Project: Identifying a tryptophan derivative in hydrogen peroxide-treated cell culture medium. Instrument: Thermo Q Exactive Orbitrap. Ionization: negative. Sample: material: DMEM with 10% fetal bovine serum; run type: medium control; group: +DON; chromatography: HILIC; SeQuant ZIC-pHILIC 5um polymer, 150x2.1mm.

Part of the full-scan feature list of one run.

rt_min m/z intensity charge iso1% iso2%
10.81 139.0390 3.4e4 - - -
10.81 75.0194 2.8e4 - - -
10.81 152.0344 2.7e4 - - -
10.81 133.8890 2.2e4 - - -
10.83 198.9537 1.7e5 - - -
10.83 194.0453 1.6e5 - - -
10.83 252.9414 1.4e5 - - -
10.83 126.9025 1.2e5 - - -
10.83 322.0491 9.1e4 - - -
10.83 190.0139 8.8e4 - - -
10.83 110.9249 8.4e4 - - -
10.83 698.0807 7.8e4 - - -
10.83 178.0058 7.0e4 - - -
10.83 212.9282 6.8e4 - - -
10.83 119.0469 6.2e4 - - -
10.83 254.9383 5.5e4 - - -
10.83 197.9575 4.5e4 - - -
10.83 251.9449 3.5e4 - - -
10.83 164.0111 3.3e4 - - -
10.83 218.0399 3.3e4 - - -
10.83 823.9392 3.3e4 - - -
10.83 96.3709 2.5e4 - - -
10.86 283.0299 2.4e5 - - -
10.86 312.9084 1.8e5 - - -
10.86 102.0185 1.8e5 - - -
10.86 298.1144 1.8e5 - - -
10.86 232.9244 1.7e5 - - -
10.86 245.0432 1.6e5 - - -
10.86 176.0088 1.6e5 - - -
10.86 288.9091 1.4e5 - - -
10.86 137.0234 1.3e5 - - -
10.86 98.9475 1.2e5 - - -
10.86 332.9161 1.1e5 - - -
10.86 128.8995 9.5e4 - - -
10.86 171.0654 8.5e4 - - -
10.86 258.9210 8.1e4 - - -
10.86 241.0289 7.7e4 - - -
10.86 314.9054 7.7e4 - - -
10.86 211.9732 7.3e4 - - -
10.86 227.9510 6.9e4 - - -
